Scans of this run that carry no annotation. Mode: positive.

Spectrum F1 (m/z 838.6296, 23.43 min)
VS, above 70% of base peak: 146.9819
S, 30-70%: 655.5625 / 633.5822
M, 10-30%: 779.5557 / 654.6073 / 838.6282
W, below 10%: 778.5994 / 653.6053 / 467.2534

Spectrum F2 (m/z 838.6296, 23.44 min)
VS, above 70% of base peak: 779.8940
M, 10-30%: 778.8866 / 655.6410
W, below 10%: 777.7497

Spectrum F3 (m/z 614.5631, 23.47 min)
VS, above 70% of base peak: 579.5135 / 597.5156
S, 30-70%: 596.5778 / 340.2936 / 314.2592
M, 10-30%: 341.2770 / 313.2355 / 339.3426 / 315.3534
W, below 10%: 577.4985

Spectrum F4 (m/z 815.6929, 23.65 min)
VS, above 70% of base peak: 184.0205
M, 10-30%: 797.7044 / 796.6679 / 185.0290
W, below 10%: 186.0408 / 798.6267 / 769.7318

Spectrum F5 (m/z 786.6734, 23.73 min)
VS, above 70% of base peak: 768.5997
M, 10-30%: 184.1232 / 786.6792
W, below 10%: 606.7786 / 645.7733 / 605.6433 / 750.7289 / 769.5530 / 742.7319

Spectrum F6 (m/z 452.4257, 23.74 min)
VS, above 70% of base peak: 452.4259
M, 10-30%: 451.4142
W, below 10%: 452.3450 / 451.3348

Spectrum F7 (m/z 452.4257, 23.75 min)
VS, above 70% of base peak: 434.3424
S, 30-70%: 354.3552 / 433.3405 / 395.3644 / 435.2845 / 396.2430
M, 10-30%: 269.2345 / 328.2831 / 381.3188 / 159.0871

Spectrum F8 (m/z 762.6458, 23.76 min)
VS, above 70% of base peak: 184.0187 / 621.5675
S, 30-70%: 744.6951
M, 10-30%: 743.6926 / 577.5018 / 664.6982 / 565.6132
W, below 10%: 702.6897 / 583.5413 / 185.0627

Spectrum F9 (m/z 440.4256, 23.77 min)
VS, above 70% of base peak: 440.4253
S, 30-70%: 439.4138
M, 10-30%: 440.3431
W, below 10%: 439.3208 / 440.5336

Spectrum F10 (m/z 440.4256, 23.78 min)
VS, above 70% of base peak: 384.2274
S, 30-70%: 423.3488 / 328.2572 / 422.4438 / 369.3199 / 383.1266
M, 10-30%: 421.3696 / 398.4202 / 301.2105 / 327.3182

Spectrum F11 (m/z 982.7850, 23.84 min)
VS, above 70% of base peak: 378.1809 / 120.9663
S, 30-70%: 406.2107 / 532.3332 / 717.7891 / 276.7220 / 503.1001 / 259.0511 / 660.0875 / 181.9334

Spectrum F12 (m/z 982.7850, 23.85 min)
VS, above 70% of base peak: 964.8387
S, 30-70%: 964.0941 / 701.5441 / 378.2429
M, 10-30%: 700.5417 / 922.7421 / 406.2251 / 938.7598 / 947.2469 / 699.5942

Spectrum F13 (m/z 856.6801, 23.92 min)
VS, above 70% of base peak: 184.0489
M, 10-30%: 796.6953 / 837.7116 / 838.7378 / 812.6830 / 797.7645
W, below 10%: 813.6370 / 795.7497 / 839.6663 / 798.7377

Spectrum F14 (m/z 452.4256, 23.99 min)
VS, above 70% of base peak: 452.4254
M, 10-30%: 451.4136
W, below 10%: 452.3443 / 451.3338

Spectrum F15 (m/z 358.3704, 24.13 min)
VS, above 70% of base peak: 341.3492 / 287.2374
S, 30-70%: 339.6731 / 316.3692
M, 10-30%: 343.6999 / 297.2758 / 169.0734 / 106.0948 / 199.1853 / 259.2806

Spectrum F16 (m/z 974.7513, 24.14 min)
VS, above 70% of base peak: 184.0736
M, 10-30%: 185.0775
W, below 10%: 186.0776 / 125.0002 / 851.2321

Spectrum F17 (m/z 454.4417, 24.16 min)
VS, above 70% of base peak: 436.3850
S, 30-70%: 437.4586 / 435.4722 / 370.3826
M, 10-30%: 384.4657 / 398.4229 / 313.3566 / 244.2125 / 243.2979 / 173.0972

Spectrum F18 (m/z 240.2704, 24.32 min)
VS, above 70% of base peak: 240.2687
W, below 10%: 100.1121 / 97.1013 / 111.1167

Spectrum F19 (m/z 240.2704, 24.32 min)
VS, above 70% of base peak: 180.2316
M, 10-30%: 164.0285 / 213.1404 / 233.2138 / 231.1313 / 197.2378

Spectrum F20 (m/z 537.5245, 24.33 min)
VS, above 70% of base peak: 281.2758
S, 30-70%: 225.1990 / 297.3082 / 263.3133
M, 10-30%: 155.1519 / 169.1754 / 127.1157 / 239.2619 / 519.5878 / 113.1133

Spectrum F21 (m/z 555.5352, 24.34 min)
VS, above 70% of base peak: 537.5714
M, 10-30%: 269.2336 / 485.5374 / 538.4025 / 519.4896 / 471.5018 / 427.4720 / 457.4292
W, below 10%: 513.5507 / 429.4435

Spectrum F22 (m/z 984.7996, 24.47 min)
VS, above 70% of base peak: 966.7674
S, 30-70%: 925.0338 / 424.3128
M, 10-30%: 967.5001 / 396.0757 / 926.7420 / 938.9047 / 673.4357 / 948.9011 / 722.6497

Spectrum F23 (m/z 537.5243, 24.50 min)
VS, above 70% of base peak: 281.2077 / 519.5940
S, 30-70%: 297.2921
M, 10-30%: 225.1828 / 518.7456 / 123.1305 / 169.2212 / 183.2317 / 467.4818 / 299.1810

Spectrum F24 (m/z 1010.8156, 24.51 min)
VS, above 70% of base peak: 1010.8206
M, 10-30%: 434.2482 / 406.2183
W, below 10%: 964.8557 / 940.5229 / 992.8340 / 526.6618 / 610.5474 / 353.6978 / 782.5460

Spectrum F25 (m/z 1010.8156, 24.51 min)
VS, above 70% of base peak: 993.0130
S, 30-70%: 992.1114 / 434.3953 / 450.1729
M, 10-30%: 448.3155 / 950.9446 / 728.6042 / 967.1284 / 993.7612 / 424.3924

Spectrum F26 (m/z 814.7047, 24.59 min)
VS, above 70% of base peak: 184.0739
M, 10-30%: 814.7116 / 265.2726 / 264.2677
W, below 10%: 266.2771 / 125.0003 / 695.7657 / 438.1355 / 796.9629 / 670.9208

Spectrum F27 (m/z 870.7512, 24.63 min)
VS, above 70% of base peak: 794.7285
S, 30-70%: 184.0698
M, 10-30%: 812.7510 / 870.7411 / 632.6592 / 811.8425
W, below 10%: 852.8389 / 650.7709 / 813.7449 / 851.8893

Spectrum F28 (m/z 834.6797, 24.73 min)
VS, above 70% of base peak: 834.6806
M, 10-30%: 184.0737
W, below 10%: 185.0772 / 186.0786

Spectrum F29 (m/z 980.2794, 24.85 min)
VS, above 70% of base peak: 299.0619 / 359.0284
S, 30-70%: 355.0681 / 225.0434 / 149.0452 / 221.0849
M, 10-30%: 429.0889 / 239.0960 / 285.0100 / 415.0382

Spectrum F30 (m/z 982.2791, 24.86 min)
VS, above 70% of base peak: 299.0626 / 149.0459 / 221.0855
S, 30-70%: 239.0982 / 355.0724 / 359.0335 / 167.0561 / 281.0537 / 361.0280 / 927.9789

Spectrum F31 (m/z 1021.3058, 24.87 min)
VS, above 70% of base peak: 1002.8890
S, 30-70%: 1003.9348 / 711.5049 / 961.8105 / 430.2901 / 460.2375
M, 10-30%: 960.9120 / 977.7925 / 962.7772 / 613.5367

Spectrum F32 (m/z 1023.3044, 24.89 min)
VS, above 70% of base peak: 146.9821 / 839.6897
S, 30-70%: 817.7098
M, 10-30%: 963.6821 / 840.6903
W, below 10%: 757.6023 / 706.1362 / 947.1700 / 283.2634 / 820.6714

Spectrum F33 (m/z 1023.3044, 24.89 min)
VS, above 70% of base peak: 963.7380
S, 30-70%: 964.7285
M, 10-30%: 839.8212 / 840.7808
W, below 10%: 1004.9277 / 962.8684 / 1005.9195 / 462.3018 / 977.8893

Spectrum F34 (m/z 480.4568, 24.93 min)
VS, above 70% of base peak: 480.4571
S, 30-70%: 479.4454
W, below 10%: 480.3693 / 479.3580 / 480.5785

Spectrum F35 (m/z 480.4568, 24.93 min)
VS, above 70% of base peak: 462.4869 / 382.3670
S, 30-70%: 339.3640 / 409.4114 / 463.4785 / 461.4396 / 381.2973 / 438.4271
M, 10-30%: 367.3783 / 257.3074

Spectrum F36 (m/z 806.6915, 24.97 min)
VS, above 70% of base peak: 184.0101
M, 10-30%: 185.0042
W, below 10%: 787.7137 / 788.7165 / 186.0856

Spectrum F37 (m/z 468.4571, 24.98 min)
VS, above 70% of base peak: 468.4566
S, 30-70%: 467.4449
M, 10-30%: 468.3692
W, below 10%: 467.3588 / 468.5556

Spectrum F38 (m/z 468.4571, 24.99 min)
VS, above 70% of base peak: 450.3757
S, 30-70%: 451.4200
M, 10-30%: 426.4485 / 185.1908 / 384.3449 / 386.3235 / 397.4311 / 259.3012 / 288.3014 / 411.4281

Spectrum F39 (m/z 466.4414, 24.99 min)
VS, above 70% of base peak: 466.4414
M, 10-30%: 465.4294
W, below 10%: 466.3565 / 465.3456

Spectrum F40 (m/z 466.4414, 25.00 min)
VS, above 70% of base peak: 448.3487
M, 10-30%: 174.0996 / 384.3846 / 396.4270 / 328.2036 / 424.4191 / 438.4282 / 258.3060 / 123.1442
W, below 10%: 368.3288

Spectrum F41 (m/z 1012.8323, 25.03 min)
VS, above 70% of base peak: 184.0738 / 452.2986
S, 30-70%: 474.6790 / 402.2412 / 265.9301 / 502.7664 / 973.0854 / 732.0173 / 202.0276 / 558.1688

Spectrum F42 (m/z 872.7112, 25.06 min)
VS, above 70% of base peak: 184.0476
W, below 10%: 854.7652 / 853.7787 / 634.6573

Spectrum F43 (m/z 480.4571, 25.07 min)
VS, above 70% of base peak: 480.4569
S, 30-70%: 479.4453
W, below 10%: 480.3695 / 479.3582

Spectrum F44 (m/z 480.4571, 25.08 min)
VS, above 70% of base peak: 462.4870
S, 30-70%: 339.3797 / 409.4167 / 410.4456 / 395.3884
M, 10-30%: 461.7092 / 381.4292 / 342.3398 / 423.7554 / 396.4263

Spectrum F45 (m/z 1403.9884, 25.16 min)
VS, above 70% of base peak: 1386.2927
S, 30-70%: 744.3770 / 985.7039 / 1376.4812 / 799.4727 / 750.9651 / 1334.2761 / 695.7645 / 1134.2581
M, 10-30%: 1322.3126

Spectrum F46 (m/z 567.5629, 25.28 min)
VS, above 70% of base peak: 549.5787
S, 30-70%: 310.3400 / 309.1927
M, 10-30%: 291.3539 / 292.3171 / 548.5035 / 113.0669 / 497.5118 / 469.5341 / 127.1610

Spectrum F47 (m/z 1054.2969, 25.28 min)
VS, above 70% of base peak: 184.0736 / 299.0623
S, 30-70%: 355.0702 / 359.0287 / 225.0434 / 239.0960 / 221.0849 / 149.0451 / 285.0105
M, 10-30%: 281.0509

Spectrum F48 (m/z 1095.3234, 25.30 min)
VS, above 70% of base peak: 1078.0485
S, 30-70%: 1078.9064
M, 10-30%: 786.6250 / 518.3009 / 1063.9296 / 993.8521 / 1035.5100 / 493.3591 / 1036.8558 / 1051.9039

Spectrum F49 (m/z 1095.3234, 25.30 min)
VS, above 70% of base peak: 492.3287
S, 30-70%: 518.3412 / 330.8685 / 120.9664
M, 10-30%: 879.9017 / 678.4443 / 888.3514 / 599.4846 / 152.8958 / 427.0585

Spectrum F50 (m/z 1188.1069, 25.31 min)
VS, above 70% of base peak: 1169.9839 / 1141.9697
S, 30-70%: 467.9769 / 324.0425 / 1122.5800 / 189.9360 / 361.9965 / 533.9863 / 716.6483 / 1003.7317

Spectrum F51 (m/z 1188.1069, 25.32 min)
VS, above 70% of base peak: 1170.0590
S, 30-70%: 1170.9727 / 1127.9115 / 1142.0457 / 1169.0544
M, 10-30%: 1152.0404 / 1144.1716 / 1156.1823 / 626.4479 / 938.1110

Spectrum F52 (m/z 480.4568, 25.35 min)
VS, above 70% of base peak: 480.4576
M, 10-30%: 479.4459
W, below 10%: 480.3701 / 480.5063 / 480.5584 / 479.3582 / 480.5812

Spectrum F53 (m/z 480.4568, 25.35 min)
VS, above 70% of base peak: 462.5390 / 381.3927
S, 30-70%: 396.4387 / 463.5597 / 452.5368 / 272.3318 / 424.5165 / 123.1337 / 368.3678 / 174.0387

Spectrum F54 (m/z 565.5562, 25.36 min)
VS, above 70% of base peak: 309.2527 / 547.5189
S, 30-70%: 253.2196 / 297.3148 / 141.1440
M, 10-30%: 281.2448 / 155.1286 / 127.0681 / 481.4212 / 495.5054

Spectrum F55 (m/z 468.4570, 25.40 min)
VS, above 70% of base peak: 468.4570
S, 30-70%: 467.4453
M, 10-30%: 468.3694
W, below 10%: 467.3595

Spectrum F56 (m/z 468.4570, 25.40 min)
VS, above 70% of base peak: 450.4044 / 451.4321
M, 10-30%: 358.3752 / 383.4681 / 283.3049 / 408.3221 / 258.0286 / 217.2072 / 274.2914
W, below 10%: 355.1821

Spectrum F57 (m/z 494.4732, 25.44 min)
VS, above 70% of base peak: 494.4727
S, 30-70%: 493.4610
W, below 10%: 494.3828 / 493.3743 / 494.3364

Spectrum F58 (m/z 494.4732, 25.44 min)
VS, above 70% of base peak: 476.4283
S, 30-70%: 439.3934 / 475.5305
M, 10-30%: 266.2729 / 255.1156 / 381.4095 / 269.2036 / 434.4757 / 395.4401 / 477.4107

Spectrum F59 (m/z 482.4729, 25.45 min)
VS, above 70% of base peak: 482.4722
W, below 10%: 268.3004

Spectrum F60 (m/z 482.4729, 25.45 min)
VS, above 70% of base peak: 268.2904
S, 30-70%: 464.4250 / 465.4290
M, 10-30%: 412.4377 / 398.4483 / 411.4934 / 397.4492 / 369.3726 / 463.5635
W, below 10%: 383.3896

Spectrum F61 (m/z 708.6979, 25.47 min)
VS, above 70% of base peak: 109.1019 / 97.1018 / 95.0860 / 137.1335 / 111.1174
S, 30-70%: 123.1174 / 616.9648 / 165.1647 / 241.9869 / 680.7901

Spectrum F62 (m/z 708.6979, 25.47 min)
VS, above 70% of base peak: 690.6536 / 708.6940
M, 10-30%: 691.5049 / 672.7076 / 650.6104 / 648.7487 / 632.8181 / 596.6449 / 624.0482 / 541.5642

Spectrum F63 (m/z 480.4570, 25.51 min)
VS, above 70% of base peak: 480.4569
M, 10-30%: 479.4452
W, below 10%: 480.3691 / 479.3571

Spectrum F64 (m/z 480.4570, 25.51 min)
VS, above 70% of base peak: 339.3629
S, 30-70%: 382.3448 / 367.6681 / 410.4682 / 231.2762 / 123.1310 / 420.4571 / 434.4693 / 185.1814 / 409.4293

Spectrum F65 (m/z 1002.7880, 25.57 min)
VS, above 70% of base peak: 984.8864 / 983.7793
M, 10-30%: 738.5433 / 985.8724 / 720.5941 / 504.5825 / 766.6343 / 920.8775 / 942.9366 / 739.1760

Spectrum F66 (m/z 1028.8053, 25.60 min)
VS, above 70% of base peak: 764.5743
S, 30-70%: 1010.9832 / 746.4861 / 1009.9048 / 968.8800 / 504.4299
M, 10-30%: 969.6917 / 982.9285 / 970.6637 / 996.8795

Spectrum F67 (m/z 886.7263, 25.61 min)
VS, above 70% of base peak: 184.0595
S, 30-70%: 868.8307
M, 10-30%: 867.8723
W, below 10%: 869.7299 / 826.8328 / 622.5973 / 825.7745 / 853.8626 / 828.7958 / 839.9439

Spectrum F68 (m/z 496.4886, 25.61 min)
VS, above 70% of base peak: 496.4879
W, below 10%: 440.2065

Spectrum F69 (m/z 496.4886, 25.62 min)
VS, above 70% of base peak: 440.3146 / 478.4778
S, 30-70%: 439.2997 / 477.5746
M, 10-30%: 397.4590 / 479.4909 / 426.3719 / 384.2838 / 425.3838 / 398.3978

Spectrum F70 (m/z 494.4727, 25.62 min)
VS, above 70% of base peak: 494.4729
M, 10-30%: 493.4611
W, below 10%: 494.3834 / 493.3734

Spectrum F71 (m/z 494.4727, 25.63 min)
VS, above 70% of base peak: 476.5219
S, 30-70%: 439.3552 / 475.4858 / 438.7489 / 409.3474 / 451.6990
M, 10-30%: 395.4582 / 424.4706 / 437.5062 / 383.3669

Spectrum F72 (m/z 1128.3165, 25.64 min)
VS, above 70% of base peak: 355.0704 / 359.0287 / 299.0619
S, 30-70%: 225.0434 / 239.0953 / 149.0451 / 221.0844 / 285.0098 / 281.0511
M, 10-30%: 341.0188

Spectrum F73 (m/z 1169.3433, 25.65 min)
VS, above 70% of base peak: 1151.9512
S, 30-70%: 1153.2006 / 1124.0476 / 1109.8910 / 1141.3365
M, 10-30%: 1111.2632 / 1050.5250 / 567.3063 / 1079.8107 / 1025.9844

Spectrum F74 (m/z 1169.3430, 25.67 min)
VS, above 70% of base peak: 1151.0736
S, 30-70%: 1152.1223
M, 10-30%: 1132.8185 / 1125.1122 / 564.2590 / 1124.0717 / 560.4442 / 1087.8682 / 1109.0593 / 1053.0063

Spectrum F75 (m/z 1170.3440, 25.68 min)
VS, above 70% of base peak: 1154.0288 / 1155.1189
S, 30-70%: 1112.0452 / 1113.0049 / 568.5508
M, 10-30%: 609.2314 / 1128.2084 / 1084.8354 / 1137.8944 / 783.6789

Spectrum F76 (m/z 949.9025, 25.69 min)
VS, above 70% of base peak: 399.3588 / 605.5992
M, 10-30%: 338.3061 / 606.6023
W, below 10%: 400.3620 / 268.3004

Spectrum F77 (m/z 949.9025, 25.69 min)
VS, above 70% of base peak: 399.6524 / 605.7333
S, 30-70%: 606.3759
W, below 10%: 268.3188 / 931.8838

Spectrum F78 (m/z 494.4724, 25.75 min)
VS, above 70% of base peak: 494.4727
M, 10-30%: 493.4608
W, below 10%: 494.3821 / 494.5775 / 493.3720 / 494.5988

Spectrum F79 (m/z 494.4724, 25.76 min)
VS, above 70% of base peak: 476.5541 / 475.4905 / 439.3588
S, 30-70%: 397.4282
M, 10-30%: 452.4351 / 401.3697 / 257.2860 / 197.2059 / 423.4919 / 341.3930

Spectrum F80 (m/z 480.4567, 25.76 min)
VS, above 70% of base peak: 480.4570
M, 10-30%: 479.4453
W, below 10%: 480.3685 / 479.3571 / 480.5794

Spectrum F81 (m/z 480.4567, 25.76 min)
VS, above 70% of base peak: 462.3983 / 339.3127
S, 30-70%: 410.3582 / 382.2791 / 420.4285 / 409.4352 / 461.4928
M, 10-30%: 381.4608 / 463.4567 / 424.5016

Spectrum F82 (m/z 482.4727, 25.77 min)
VS, above 70% of base peak: 482.4725
W, below 10%: 268.3005

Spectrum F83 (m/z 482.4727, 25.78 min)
VS, above 70% of base peak: 482.4785
M, 10-30%: 268.2804
W, below 10%: 464.4995 / 465.5124 / 384.4183 / 411.4230 / 383.3741 / 400.2586 / 397.4814 / 422.3871

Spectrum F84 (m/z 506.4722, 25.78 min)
VS, above 70% of base peak: 506.4726
M, 10-30%: 505.4608
W, below 10%: 506.3829 / 506.5277 / 506.6038 / 505.3556

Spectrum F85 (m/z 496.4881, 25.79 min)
VS, above 70% of base peak: 496.4883
W, below 10%: 440.2091

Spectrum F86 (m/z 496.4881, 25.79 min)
VS, above 70% of base peak: 440.3633
S, 30-70%: 439.3102 / 478.4981
M, 10-30%: 477.5540 / 384.4103
W, below 10%: 184.1140

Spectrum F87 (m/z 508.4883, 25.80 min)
VS, above 70% of base peak: 508.4883
S, 30-70%: 507.4766
W, below 10%: 508.3989 / 507.3306 / 508.3414 / 507.3907 / 508.5985

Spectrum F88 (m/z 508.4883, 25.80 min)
VS, above 70% of base peak: 490.5361
S, 30-70%: 489.5366 / 437.4254
M, 10-30%: 465.4447 / 491.5201 / 438.4813 / 410.5027 / 452.4869 / 466.5430 / 423.4115

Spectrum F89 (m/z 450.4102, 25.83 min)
VS, above 70% of base peak: 450.4100
M, 10-30%: 449.3980
W, below 10%: 450.3156 / 450.5023 / 449.3029 / 450.5218

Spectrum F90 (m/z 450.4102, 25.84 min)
VS, above 70% of base peak: 450.4070
M, 10-30%: 432.3524
W, below 10%: 379.3703 / 351.3631 / 392.3451 / 323.3412 / 433.1648 / 311.2876 / 380.3252 / 352.3943

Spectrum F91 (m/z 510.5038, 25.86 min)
VS, above 70% of base peak: 510.5036
S, 30-70%: 509.4922
M, 10-30%: 510.4143
W, below 10%: 509.4038 / 510.3587

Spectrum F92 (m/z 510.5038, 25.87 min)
VS, above 70% of base peak: 492.5119
S, 30-70%: 491.5743 / 493.5508
M, 10-30%: 412.4796 / 439.4074 / 440.5199 / 411.3734 / 454.5575 / 355.4269 / 452.4431

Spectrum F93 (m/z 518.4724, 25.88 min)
VS, above 70% of base peak: 500.5330
S, 30-70%: 501.5846 / 280.2654
M, 10-30%: 475.5595 / 365.3787 / 458.5180 / 435.4877 / 489.5516 / 420.7756 / 488.3428

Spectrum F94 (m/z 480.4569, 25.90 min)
VS, above 70% of base peak: 480.4570
S, 30-70%: 479.4451
W, below 10%: 480.3696 / 479.3569 / 480.5600

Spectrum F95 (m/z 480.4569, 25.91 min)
VS, above 70% of base peak: 462.4913
S, 30-70%: 339.2452 / 409.3987 / 396.4260
M, 10-30%: 381.3434 / 410.4658 / 382.3898 / 423.4619 / 274.2721 / 420.3904

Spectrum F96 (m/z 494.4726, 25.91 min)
VS, above 70% of base peak: 494.4728
M, 10-30%: 493.4609
W, below 10%: 494.3825 / 493.3714 / 494.5779 / 494.6008

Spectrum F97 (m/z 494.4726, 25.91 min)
VS, above 70% of base peak: 476.4981
S, 30-70%: 439.2390 / 475.3110 / 451.3001 / 423.4305 / 434.1104
M, 10-30%: 171.2050 / 401.3284 / 381.4634 / 383.3582

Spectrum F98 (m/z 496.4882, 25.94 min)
VS, above 70% of base peak: 496.4882
W, below 10%: 440.2064

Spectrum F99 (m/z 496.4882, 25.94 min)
VS, above 70% of base peak: 478.4010 / 440.2796
S, 30-70%: 439.3718 / 479.4837
M, 10-30%: 425.3503 / 398.3081 / 384.3001 / 411.4718 / 412.3742 / 477.4662

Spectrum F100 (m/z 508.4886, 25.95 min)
VS, above 70% of base peak: 508.4880
S, 30-70%: 507.4763
W, below 10%: 508.3964 / 507.3286 / 507.3900 / 508.3416 / 508.6201

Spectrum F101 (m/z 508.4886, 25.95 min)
VS, above 70% of base peak: 490.4994 / 489.4543
S, 30-70%: 437.4395 / 409.3716 / 491.4564 / 423.4994 / 451.4632
M, 10-30%: 159.1232 / 480.5613 / 465.4731

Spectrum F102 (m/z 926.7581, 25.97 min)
VS, above 70% of base peak: 908.8273
S, 30-70%: 867.7623 / 866.7957 / 907.9477
M, 10-30%: 644.6199 / 880.8171 / 894.8791 / 882.9014 / 643.5767 / 662.6590

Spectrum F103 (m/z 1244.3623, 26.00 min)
VS, above 70% of base peak: 1244.3594
S, 30-70%: 1227.0790
M, 10-30%: 1228.0938 / 1186.2048 / 1226.3433 / 1125.1882 / 1209.9679 / 1208.8910 / 1005.1483 / 1192.1163

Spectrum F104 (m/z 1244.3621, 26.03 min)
VS, above 70% of base peak: 1226.1227
S, 30-70%: 1227.1005
M, 10-30%: 1167.7251 / 1225.1533 / 640.7747 / 1199.9818 / 1213.3330 / 642.6635 / 551.9979 / 1196.0675

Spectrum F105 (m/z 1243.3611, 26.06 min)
VS, above 70% of base peak: 1225.0465 / 1225.9117
S, 30-70%: 565.9980 / 674.8779 / 1100.8678 / 437.3576 / 960.5007 / 562.4825 / 658.2973 / 173.1085

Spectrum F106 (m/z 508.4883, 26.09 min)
VS, above 70% of base peak: 508.4885
S, 30-70%: 507.4769
W, below 10%: 508.3998 / 507.3315 / 508.3412 / 507.3938

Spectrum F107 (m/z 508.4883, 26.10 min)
VS, above 70% of base peak: 490.4691 / 489.4237
S, 30-70%: 491.4633 / 437.3634
M, 10-30%: 438.3574 / 423.4838 / 411.3798 / 409.3959 / 410.4300 / 227.2500

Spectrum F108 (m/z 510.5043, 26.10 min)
VS, above 70% of base peak: 510.5036
S, 30-70%: 509.4921
M, 10-30%: 510.4121
W, below 10%: 509.3980

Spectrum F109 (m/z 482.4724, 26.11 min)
VS, above 70% of base peak: 482.4729
W, below 10%: 268.3005

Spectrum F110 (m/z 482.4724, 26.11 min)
VS, above 70% of base peak: 268.3367
S, 30-70%: 269.3291 / 464.5596
M, 10-30%: 465.4755 / 383.2939 / 463.8291 / 411.4701
W, below 10%: 412.4980 / 384.3871 / 369.2820

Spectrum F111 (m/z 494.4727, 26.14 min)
VS, above 70% of base peak: 494.4720
S, 30-70%: 493.4602
W, below 10%: 494.3747 / 493.3698 / 494.6003 / 494.5785

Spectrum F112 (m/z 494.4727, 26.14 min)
VS, above 70% of base peak: 439.0194
S, 30-70%: 476.4843 / 477.5622 / 266.3079
M, 10-30%: 423.4608 / 479.1271 / 205.1521 / 452.3430 / 241.2216 / 437.4436

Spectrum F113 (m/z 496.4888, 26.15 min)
VS, above 70% of base peak: 496.4880
S, 30-70%: 495.4764
M, 10-30%: 496.3958
W, below 10%: 495.3834 / 496.2850

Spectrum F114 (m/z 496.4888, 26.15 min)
VS, above 70% of base peak: 440.2875 / 478.4675
S, 30-70%: 479.4649 / 439.3459
M, 10-30%: 477.7678 / 425.3506 / 383.3448 / 327.3662 / 400.4847 / 468.4958

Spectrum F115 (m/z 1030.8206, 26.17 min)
VS, above 70% of base peak: 1012.9474 / 766.6035
S, 30-70%: 970.9807 / 1012.0070
M, 10-30%: 987.0844 / 970.2653 / 986.1927 / 948.8856 / 748.5904 / 998.8137

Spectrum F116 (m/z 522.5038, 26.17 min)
VS, above 70% of base peak: 522.5042
S, 30-70%: 521.4926
W, below 10%: 522.4178 / 522.5963 / 521.4071 / 522.3600

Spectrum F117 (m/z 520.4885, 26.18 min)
VS, above 70% of base peak: 520.4889
W, below 10%: 264.2690

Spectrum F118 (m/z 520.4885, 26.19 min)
VS, above 70% of base peak: 502.5567
S, 30-70%: 264.3034 / 501.4893
M, 10-30%: 503.3940 / 449.4811 / 435.3235 / 464.4111
W, below 10%: 450.4547 / 271.3269 / 379.2616

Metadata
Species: Homo sapiens
MS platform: LTQ Orbitrap Velos
Study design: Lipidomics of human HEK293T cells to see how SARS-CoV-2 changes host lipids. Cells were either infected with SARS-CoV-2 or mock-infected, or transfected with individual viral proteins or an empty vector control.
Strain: HEK293T
Time: 48 h
Treatment: viral protein NSP5 C145A mutant plasmid
Material: cells
Dataset: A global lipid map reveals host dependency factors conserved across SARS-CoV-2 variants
